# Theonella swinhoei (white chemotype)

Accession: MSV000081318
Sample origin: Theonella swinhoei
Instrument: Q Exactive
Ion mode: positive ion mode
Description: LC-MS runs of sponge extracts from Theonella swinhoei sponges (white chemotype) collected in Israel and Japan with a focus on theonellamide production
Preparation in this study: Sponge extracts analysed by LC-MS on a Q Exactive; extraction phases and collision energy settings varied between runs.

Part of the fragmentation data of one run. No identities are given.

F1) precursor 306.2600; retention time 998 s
145.1220/41
74.0688/39
73.0654/999
55.0550/68

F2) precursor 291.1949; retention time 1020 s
291.1949/102
250.1877/191
249.1844/999
57.0706/25

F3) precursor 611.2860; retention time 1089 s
611.2855/333
569.3016/92
568.2986/538
567.2957/993
566.2852/169
565.2805/288
552.2684/139
551.2646/208
540.2623/121
539.2600/460
538.2566/999
537.2495/180
535.2654/47
523.2344/65
507.2735/68
495.2720/143
494.2657/337
493.2555/106
480.2471/74
479.2420/168
467.2383/101
466.2330/340
465.2274/515
452.2139/80
451.2129/206
422.2413/145
421.2383/291
407.2229/44

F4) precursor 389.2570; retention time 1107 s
177.1120/40
149.0232/154
134.0889/24
133.0859/364
90.0636/53
89.0602/999
87.0446/39
71.0863/23
57.0707/22

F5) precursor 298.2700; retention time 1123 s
283.1745/74
239.1485/25
195.1224/24
177.1119/109
133.0859/546
89.0602/999
87.0445/37
62.0608/49

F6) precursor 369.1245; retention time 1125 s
369.1243/999
351.1149/19
279.0774/104
273.2209/22
262.0703/49
261.0670/340
257.1279/26
256.1241/104
243.0562/40
199.1118/34
189.0311/44
182.1048/19
181.1009/111
180.0916/18
179.0853/43
167.0809/50
166.0775/349
165.0696/129
153.0697/27
133.0857/18
132.1018/18
109.0651/42
107.0494/38
105.0703/26
96.9955/20
91.0545/99
89.0603/38
86.0969/48

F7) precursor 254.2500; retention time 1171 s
239.1485/192
195.1226/38
177.1119/82
151.0963/51
133.0859/588
89.0602/999
87.0446/41

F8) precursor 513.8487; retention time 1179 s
327.2012/20
310.2815/137
309.2782/324
177.1118/106
135.1163/24
134.0892/46
133.0858/605
121.1011/29
97.1016/31
95.0858/45
90.0634/71
89.0602/999
87.0445/45
83.0859/35
81.0704/39

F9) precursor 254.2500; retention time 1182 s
239.1485/196
195.1224/39
177.1120/69
151.0964/48
133.0859/613
89.0602/999
87.0446/38

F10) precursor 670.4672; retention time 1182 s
284.2653/34
283.2624/128
135.0803/24
129.0546/28
120.0889/115
119.0856/999
111.0441/22
91.0544/23
89.0601/22

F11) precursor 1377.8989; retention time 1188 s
1377.8972/51
1181.7898/25
888.5505/23
887.5464/50
711.4497/20
710.4512/308
709.4479/902
692.4407/123
691.4376/355
673.4274/28
514.3419/230
513.3387/999
496.3319/100
495.3281/470
407.2035/41
363.1771/39
211.0939/28

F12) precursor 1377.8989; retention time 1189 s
1377.8976/34
1182.7944/21
1181.7836/22
888.5535/25
887.5479/40
711.4540/87
710.4513/366
709.4479/801
693.4446/31
692.4410/157
691.4375/318
673.4281/21
515.3461/47
514.3420/308
513.3387/999
496.3317/138
495.3282/422
481.3141/23
477.3174/20
407.2027/36
363.1768/46
211.0938/29

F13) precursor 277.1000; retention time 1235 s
277.1031/209
259.1147/69
149.0232/999
57.0707/47

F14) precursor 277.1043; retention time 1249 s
277.1025/115
259.1148/99
219.0565/45
166.0862/68
149.0232/999
57.0706/21

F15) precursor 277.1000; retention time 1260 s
277.1034/572
259.1149/100
149.0232/999
57.0706/65

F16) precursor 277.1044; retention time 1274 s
277.1029/104
259.1154/61
251.0797/171
233.0694/155
219.0567/33
207.0536/210
189.0434/51
181.0375/30
163.0276/118
149.0232/999
87.0449/24
57.0707/71

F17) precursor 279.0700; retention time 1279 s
277.1029/20
274.0952/22
252.0831/94
251.0798/999
234.0726/98
233.0694/986
231.0536/50
225.0636/35
208.0572/58
207.0538/785
189.0432/211
181.0381/122
163.0276/363
150.0266/85
149.0233/889
145.0172/27
137.0119/31
119.0017/44
57.0707/56
56.9658/24

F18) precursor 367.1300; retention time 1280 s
322.1250/136
321.1214/999
278.0985/61
277.0953/460
259.0846/29
251.0798/146
233.0692/183
207.0539/104
189.0428/25

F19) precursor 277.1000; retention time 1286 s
277.1032/64
251.0798/931
233.0693/999
231.0540/44
225.0639/37
207.0538/749
189.0432/229
181.0383/102
163.0276/322
149.0232/444
145.0170/46
119.0019/35
87.0446/20
84.9603/39
57.0707/37

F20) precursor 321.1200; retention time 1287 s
317.2002/41
299.1885/50
277.0954/999
251.0797/274
233.0693/286
207.0539/161
189.0431/52
163.0275/41

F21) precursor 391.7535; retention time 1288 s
340.2238/29
339.2208/165
321.2096/85
228.9782/244
215.9942/55
210.9680/304
197.9833/148
192.9570/101
179.9729/61
172.9517/109
167.0334/62
154.9417/160
150.0267/115
149.0232/999
136.9308/132
109.1012/21
81.0706/24
71.0863/151
57.0707/125

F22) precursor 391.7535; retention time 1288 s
340.2240/26
339.2202/223
337.2054/21
321.2095/93
228.9780/296
215.9941/74
210.9677/357
197.9832/132
192.9570/68
190.9627/23
179.9731/60
172.9521/129
167.0336/64
154.9416/170
150.0267/126
149.0232/999
136.9308/127
71.0861/174
67.0549/21
57.0707/124

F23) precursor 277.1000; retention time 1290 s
277.1029/58
251.0797/954
233.0692/999
231.0539/25
225.0644/26
207.0537/743
189.0431/207
181.0381/95
163.0275/317
149.0232/882
145.0168/32
137.0117/21
119.0017/31
84.9603/27
57.0707/58

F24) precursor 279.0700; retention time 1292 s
252.0835/49
251.0797/544
234.0727/55
233.0692/550
231.0535/24
208.0571/35
207.0537/423
189.0432/118
181.0383/57
163.0276/197
150.0265/89
149.0232/999
145.0170/21
119.0016/28
57.0707/52

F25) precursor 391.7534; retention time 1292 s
340.2234/24
339.2204/132
321.2089/65
228.9781/206
215.9940/40
210.9678/238
197.9836/98
192.9568/41
172.9521/84
167.0341/43
154.9413/148
150.0265/91
149.0232/999
136.9306/89
95.0859/39
71.0861/135
57.0707/121

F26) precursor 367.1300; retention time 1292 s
322.1249/155
321.1213/999
278.0985/60
277.0953/457
259.0848/33
251.0797/153
233.0692/175
207.0537/112
189.0432/33

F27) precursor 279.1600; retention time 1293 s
252.0833/50
251.0797/469
234.0729/50
233.0692/476
208.0570/23
207.0538/377
189.0432/104
181.0383/50
163.0276/155
150.0265/89
149.0232/999
119.0019/23
57.0706/51

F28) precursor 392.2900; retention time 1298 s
339.2198/52
228.9780/94
210.9676/124
197.9833/43
192.9574/31
172.9520/46
167.0343/54
154.9419/73
150.0267/110
149.0232/999
136.9311/43
71.0862/128
57.0707/88

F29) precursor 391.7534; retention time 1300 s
339.2200/53
321.2097/22
246.9877/22
228.9780/103
210.9679/116
197.9837/37
172.9519/55
167.0341/41
154.9415/49
150.0266/106
149.0232/999
136.9309/38
71.0863/129
57.0707/102

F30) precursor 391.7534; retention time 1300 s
339.2202/59
321.2086/23
228.9781/98
210.9674/94
197.9838/34
192.9571/23
172.9523/43
167.0339/57
154.9415/59
150.0264/98
149.0232/999
136.9312/30
71.0862/143
57.0707/92
